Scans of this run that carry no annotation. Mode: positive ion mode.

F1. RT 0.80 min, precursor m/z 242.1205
mass = [81.091,92.994,95.062,123.130,157.072,166.893,178.155,181.195,182.127,183.065,184.121,194.064,195.156,196.179,196.961,198.051,201.018,212.096,224.084,225.165];
rel_int = [11,5,18,23,27,10,7,7,64,55,14,9,9,14,18,22,22,17,100,28];

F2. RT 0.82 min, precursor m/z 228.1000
mass = [124.107,128.973,138.076,151.170,164.821,170.165,175.168,182.170,187.039,192.089,193.193,199.986,210.242];
rel_int = [5,5,6,7,7,63,29,26,39,18,100,7,85];

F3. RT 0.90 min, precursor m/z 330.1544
mass = [145.115,186.170,206.941,212.172,214.014,216.141,245.049,256.056,258.156,259.020,268.219,269.069,270.072,272.214,273.246,286.029,288.169,294.051,294.966,312.162,313.078,330.151];
rel_int = [2,11,3,1,1,1,4,2,5,1,1,1,4,2,2,1,1,2,2,5,10,100];

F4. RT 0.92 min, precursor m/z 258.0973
mass = [75.974,103.104,119.076,123.080,132.033,168.012,183.170,184.185,197.074,197.950,199.045,199.962,201.141,212.202,214.033,215.027,216.987,219.886,222.199,230.224,240.065,241.161];
rel_int = [16,7,15,6,8,8,10,16,11,12,24,21,13,12,8,13,9,5,6,59,100,95];

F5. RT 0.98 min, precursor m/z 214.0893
mass = [102.933,114.057,136.157,158.115,161.134,173.005,196.005,196.977];
rel_int = [10,23,12,19,32,100,62,54];

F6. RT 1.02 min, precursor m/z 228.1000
mass = [119.114,152.132,164.874,168.192,170.182,175.169,182.174,186.920,192.204,193.148,200.138,210.247,211.120];
rel_int = [5,9,9,21,12,26,11,11,18,100,22,30,93];

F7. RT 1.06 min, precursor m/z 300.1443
mass = [126.086,168.123,214.989,219.150,225.178,225.853,232.024,238.218,240.197,241.092,242.106,252.897,255.179,256.908,258.894,280.178,282.191,283.226,284.742];
rel_int = [4,6,34,11,12,6,6,10,13,9,29,17,17,10,6,9,100,71,4];

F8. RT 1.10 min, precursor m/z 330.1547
mass = [145.126,179.206,186.105,187.122,207.208,211.105,227.235,244.861,256.141,267.204,270.014,271.051,272.167,272.874,277.182,284.124,287.936,288.952,294.151,311.240,312.201,313.054];
rel_int = [29,7,100,8,29,16,8,10,17,8,34,27,21,9,8,7,11,14,7,11,29,19];

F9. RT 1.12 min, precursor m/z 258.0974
mass = [67.037,90.102,148.177,157.009,159.022,171.019,172.943,174.205,181.977,186.032,188.124,198.122,198.893,200.155,211.960,213.122,213.840,217.000,218.040,223.254,240.300,241.233];
rel_int = [7,16,10,9,46,7,34,13,13,11,6,65,27,7,24,9,5,14,6,17,99,100];

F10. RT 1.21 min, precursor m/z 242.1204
mass = [81.053,83.063,114.080,123.078,156.936,158.153,165.175,168.036,180.961,181.994,183.159,195.150,196.122,198.166,199.208,200.170,201.061,204.897,210.208,213.987,224.200,225.125];
rel_int = [29,9,12,10,11,11,14,11,4,32,19,5,20,57,7,43,18,37,28,7,100,75];

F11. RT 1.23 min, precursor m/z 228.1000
mass = [147.125,150.095,153.192,154.015,158.120,164.972,170.190,175.228,182.109,187.178,192.227,193.169,205.828,210.156,211.234];
rel_int = [5,6,8,8,8,10,8,38,6,6,8,47,5,35,100];

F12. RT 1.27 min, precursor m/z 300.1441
mass = [168.054,172.187,197.906,207.055,211.193,214.193,214.896,229.132,237.217,240.203,241.048,242.220,254.282,254.965,255.900,257.121,257.929,263.013,264.102,268.160,282.056,283.116];
rel_int = [25,9,4,5,10,5,18,11,8,5,26,13,6,9,4,7,14,6,11,4,84,100];

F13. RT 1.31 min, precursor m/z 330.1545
mass = [145.136,186.088,187.003,207.109,237.236,244.883,252.044,255.303,256.197,258.098,259.261,268.212,270.210,271.007,272.243,283.170,288.918,293.988,294.866,311.389,312.172,313.186];
rel_int = [25,100,11,21,8,13,14,14,10,11,7,10,31,7,19,9,7,10,8,22,40,28];

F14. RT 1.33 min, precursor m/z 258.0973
mass = [95.111,124.001,126.155,131.097,138.084,183.159,185.136,186.092,197.038,198.157,199.165,200.151,201.129,210.099,212.138,216.063,216.987,220.047,228.014,232.877,240.175,241.124];
rel_int = [24,17,10,8,12,11,20,12,13,17,21,52,15,8,27,9,39,33,11,7,100,91];

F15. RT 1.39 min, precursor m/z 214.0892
mass = [98.857,115.152,122.034,128.169,150.007,153.113,154.041,156.083,158.007,161.090,168.075,170.075,172.138,173.140,185.034,196.173,197.212];
rel_int = [34,16,7,7,13,4,15,27,48,12,30,8,5,49,15,100,39];

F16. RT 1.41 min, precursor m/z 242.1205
mass = [81.056,122.114,126.100,142.022,154.192,157.022,168.186,178.954,182.167,183.814,200.935,207.185,213.253,214.147,219.255,224.205,225.240];
rel_int = [11,10,10,5,9,14,16,15,58,26,12,19,6,17,7,100,75];

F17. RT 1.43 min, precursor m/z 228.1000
mass = [67.046,88.112,97.082,98.941,108.026,118.928,123.046,142.023,164.983,166.955,169.141,170.133,172.017,175.140,182.219,186.082,187.037,191.853,200.050,211.205,212.019,216.020];
rel_int = [20,26,17,18,14,15,20,13,35,19,57,66,14,100,38,36,9,31,16,97,40,40];

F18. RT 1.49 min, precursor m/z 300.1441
mass = [105.899,107.985,127.096,168.128,195.183,210.922,214.814,227.043,228.093,232.179,240.062,241.069,242.205,243.262,246.268,253.135,256.931,258.285,259.104,265.240,282.067,283.184];
rel_int = [8,6,9,5,9,7,19,6,7,10,7,43,8,8,9,7,12,6,10,10,82,100];

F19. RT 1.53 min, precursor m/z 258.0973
mass = [93.123,106.093,123.164,131.107,168.814,173.164,183.146,183.944,186.078,199.068,200.031,211.951,213.930,215.933,217.008,217.989,222.993,239.230,240.264,241.251];
rel_int = [5,13,34,6,8,20,23,20,13,16,9,11,12,8,56,7,9,16,100,82];

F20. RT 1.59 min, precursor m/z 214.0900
mass = [82.086,123.048,125.928,140.995,154.197,158.080,168.042,168.951,172.015,178.168,179.066,185.135,196.164,197.217];
rel_int = [8,8,9,5,43,98,48,9,100,28,25,6,78,63];

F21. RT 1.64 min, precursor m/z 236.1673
mass = [104.030,159.192,171.174,218.135];
rel_int = [100,11,9,15];

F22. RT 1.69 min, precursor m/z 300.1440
mass = [81.048,141.140,168.120,170.172,193.911,211.209,214.030,214.899,232.183,237.133,237.999,240.119,241.012,242.153,244.117,256.978,257.850,259.045,264.983,274.932,282.048,283.065];
rel_int = [8,5,13,7,7,7,7,28,6,5,7,20,28,23,11,9,5,12,35,7,59,100];

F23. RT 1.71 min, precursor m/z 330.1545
mass = [73.107,108.074,117.067,144.961,173.176,186.108,207.160,238.290,244.977,251.043,255.776,258.207,270.020,271.125,272.169,273.016,288.817,294.018,294.716,312.029,313.079,315.713];
rel_int = [7,10,9,25,9,100,9,16,27,7,8,19,17,7,15,12,8,8,10,56,51,7];

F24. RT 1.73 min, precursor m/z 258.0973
mass = [91.106,104.032,106.116,109.052,164.186,172.170,175.221,183.087,186.142,194.852,199.148,199.913,201.162,213.159,214.030,216.049,223.198,226.249,235.027,239.200,240.210,241.103];
rel_int = [18,10,9,17,8,7,7,9,24,7,35,22,26,37,20,22,11,8,18,37,83,100];

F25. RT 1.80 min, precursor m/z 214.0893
mass = [88.117,122.109,123.016,126.885,137.108,141.986,154.033,156.122,157.129,158.029,161.096,175.108,179.101,184.003,185.090,195.182,196.173,197.183];
rel_int = [42,12,5,8,5,14,10,38,33,21,27,4,6,6,12,40,100,84];

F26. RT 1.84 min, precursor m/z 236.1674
mass = [104.124,159.087,171.124,218.161];
rel_int = [100,9,13,23];

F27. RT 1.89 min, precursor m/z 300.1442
mass = [80.879,106.097,169.070,180.915,187.044,200.190,211.216,212.109,213.117,214.936,225.237,240.151,241.240,242.027,244.755,254.197,257.253,258.114,272.036,274.295,282.142,283.121];
rel_int = [11,17,6,8,10,6,6,7,5,18,13,27,17,22,6,12,10,10,7,9,82,100];

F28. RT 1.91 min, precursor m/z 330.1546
mass = [145.098,186.052,207.050,229.026,238.186,244.937,253.067,255.220,256.163,258.245,267.203,270.015,271.020,271.981,272.837,286.098,289.017,293.966,295.176,311.366,312.356,313.152];
rel_int = [20,100,35,20,17,33,11,22,27,29,13,70,12,32,16,13,18,37,15,27,44,66];

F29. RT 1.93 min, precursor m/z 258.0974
mass = [117.094,126.111,128.936,138.836,163.075,173.011,182.228,183.109,186.034,198.232,199.043,200.042,201.029,212.095,215.229,216.098,216.912,221.954,230.123,239.278,240.221,241.205];
rel_int = [24,25,14,32,17,17,52,19,23,31,54,32,9,36,8,31,63,19,31,23,100,70];

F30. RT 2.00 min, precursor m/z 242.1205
mass = [91.991,105.926,157.070,165.052,177.983,178.995,182.017,184.128,188.980,196.111,199.128,200.100,206.235,218.884,224.041,225.070,239.959];
rel_int = [7,15,34,14,6,12,73,7,10,14,8,8,7,12,100,46,10];

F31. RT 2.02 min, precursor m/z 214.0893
mass = [81.110,100.089,123.135,154.054,156.110,156.922,169.936,172.887,195.111,196.170,197.070];
rel_int = [9,11,19,42,19,17,7,58,10,100,37];

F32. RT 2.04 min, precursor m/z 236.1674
mass = [104.064,159.035,218.262];
rel_int = [100,6,10];

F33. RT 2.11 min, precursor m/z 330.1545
mass = [143.114,145.188,172.074,186.097,187.173,200.055,207.149,211.025,215.134,245.096,254.177,255.114,256.237,258.034,270.081,271.122,272.290,288.758,312.193,313.049,320.906,321.696];
rel_int = [9,28,16,79,19,10,23,10,20,21,12,23,13,27,67,14,17,10,100,94,35,10];

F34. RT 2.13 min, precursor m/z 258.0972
mass = [81.099,99.124,113.067,142.177,158.047,166.188,168.015,174.037,183.191,198.076,199.112,201.209,213.236,214.088,215.136,216.263,217.030,222.050,230.187,233.039,240.192,241.269];
rel_int = [5,10,20,6,7,6,20,7,9,54,43,15,6,31,7,32,35,7,7,6,100,84];

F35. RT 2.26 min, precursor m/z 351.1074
mass = [159.207,171.145,192.225,199.167,210.159,211.143,218.218,219.186,251.063,289.207,293.139,303.352,305.348,308.314,309.222,315.183,319.205,331.375,332.358,333.261,334.095,343.270];
rel_int = [16,80,22,9,100,71,70,16,20,9,44,30,21,13,8,19,21,19,39,64,40,10];

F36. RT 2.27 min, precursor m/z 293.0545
mass = [197.022,215.020,242.956,260.988,274.952];
rel_int = [39,100,13,96,57];

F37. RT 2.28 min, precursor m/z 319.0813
mass = [89.114,133.107,134.047,155.153,163.135,164.162,172.046,177.203,221.093,221.777,259.214,265.332,271.107,272.219,273.091,274.253,287.094,299.143,300.193,301.218,302.205,310.217];
rel_int = [33,43,18,17,43,21,15,39,100,66,19,22,14,54,22,29,25,25,81,76,14,15];

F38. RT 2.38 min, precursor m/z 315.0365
mass = [219.048,255.144,283.008,287.190,296.174,297.133,298.160,315.034];
rel_int = [7,6,100,5,8,23,13,51];

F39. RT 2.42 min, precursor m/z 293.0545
mass = [197.042,215.056,243.042,260.997,275.010];
rel_int = [37,100,14,89,51];

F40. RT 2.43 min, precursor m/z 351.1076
mass = [136.022,136.934,163.137,169.203,171.157,173.161,177.183,210.112,211.110,218.243,237.063,237.995,268.993,291.177,303.345,305.363,308.278,309.158,319.215,331.362,332.414,333.256];
rel_int = [11,9,8,6,11,5,5,56,18,18,43,46,100,10,9,5,7,11,5,10,21,18];

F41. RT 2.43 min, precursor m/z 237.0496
mass = [118.984,141.171,205.005,219.229];
rel_int = [26,7,100,9];

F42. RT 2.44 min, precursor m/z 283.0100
mass = [89.070,133.023,177.080,195.091,221.149,239.173,265.142,266.049];
rel_int = [59,100,93,22,11,17,15,10];

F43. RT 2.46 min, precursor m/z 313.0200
mass = [133.087,183.057,190.236,195.152,213.217,214.989,227.098,231.147,233.145,237.156,238.110,239.119,253.106,255.265,257.308,269.120,280.126,281.096,283.223,294.699,295.319,296.330];
rel_int = [34,18,17,34,14,15,45,100,17,53,35,29,27,29,20,32,26,40,16,14,23,14];

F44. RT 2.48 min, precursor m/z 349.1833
mass = [140.986,173.080,191.169,209.179,210.193,247.142,267.061,289.268,307.304,317.235,327.893,330.332,331.322,340.421,341.226];
rel_int = [6,100,7,14,7,6,7,4,9,17,6,6,6,92,6];

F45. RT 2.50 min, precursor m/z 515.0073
mass = [104.992,186.995,268.998];
rel_int = [34,100,50];

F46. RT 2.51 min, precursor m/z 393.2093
mass = [136.028,176.215,228.952,245.142,309.132,311.035,318.255,333.194,336.973,337.885,349.019,371.181,371.931,375.409,384.446];
rel_int = [6,5,78,4,4,42,9,8,57,6,6,7,12,5,100];

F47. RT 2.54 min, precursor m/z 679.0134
mass = [104.992,186.995,268.998];
rel_int = [11,48,100];

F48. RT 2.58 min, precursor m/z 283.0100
mass = [89.111,133.105,177.066,195.134,221.115,223.164,239.231,251.143,265.140,266.189];
rel_int = [55,100,91,18,10,6,16,6,18,8];

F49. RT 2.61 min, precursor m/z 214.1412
mass = [150.129,151.143,155.130,157.069,158.047,161.195,168.025,181.196,195.158,196.185];
rel_int = [28,100,12,7,6,7,5,5,51,46];

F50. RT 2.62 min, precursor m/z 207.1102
mass = [109.112,120.028,131.171,132.101,132.946,135.026,137.176,139.175,143.104,147.148,165.130,175.084,189.092];
rel_int = [6,7,16,5,7,20,4,7,33,22,55,27,100];

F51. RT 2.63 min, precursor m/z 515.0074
mass = [104.992,186.995,268.998];
rel_int = [33,100,49];

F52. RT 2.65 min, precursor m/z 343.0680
mass = [138.000,197.130,198.085,211.184,241.138,255.261,261.132,268.238,300.950,311.090,325.229];
rel_int = [15,5,81,7,5,5,5,10,7,100,6];

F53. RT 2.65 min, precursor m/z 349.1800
mass = [140.999,173.069,177.095,191.111,209.143,210.120,247.152,266.997,317.269,331.295];
rel_int = [7,100,11,7,8,7,7,12,16,10];

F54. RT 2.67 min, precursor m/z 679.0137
mass = [104.992,186.995,268.998];
rel_int = [10,46,100];

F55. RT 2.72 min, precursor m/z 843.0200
mass = [514.983,596.997,678.981,761.008];
rel_int = [22,8,100,41];

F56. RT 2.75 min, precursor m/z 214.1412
mass = [113.070,117.016,118.045,146.086,150.178,151.150,167.217,172.170,182.129,185.177,186.196,195.175,196.211];
rel_int = [5,8,5,6,13,100,10,7,25,15,11,7,55];

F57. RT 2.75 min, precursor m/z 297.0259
mass = [179.110,199.122,209.135,215.056,221.243,222.153,233.057,253.192,265.121,267.125,278.304,279.183,280.180];
rel_int = [7,6,4,100,10,6,11,6,15,8,9,66,44];

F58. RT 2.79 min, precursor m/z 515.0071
mass = [104.992,186.995,268.998];
rel_int = [32,100,46];

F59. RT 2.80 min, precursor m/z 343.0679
mass = [138.034,198.097,211.076,261.049,311.015,325.222];
rel_int = [5,38,6,6,100,6];

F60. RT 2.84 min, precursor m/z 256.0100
mass = [88.028,153.121,167.191,174.130,180.206,181.132,183.135,187.013,191.158,195.101,196.117,199.189,210.145,213.198,220.263,223.147,224.185,227.129,228.262,237.269,238.195,239.074];
rel_int = [12,11,26,36,35,26,11,19,11,27,29,21,25,25,11,27,35,27,19,70,91,100];

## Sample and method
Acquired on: LTQ Velos ETD
Sample: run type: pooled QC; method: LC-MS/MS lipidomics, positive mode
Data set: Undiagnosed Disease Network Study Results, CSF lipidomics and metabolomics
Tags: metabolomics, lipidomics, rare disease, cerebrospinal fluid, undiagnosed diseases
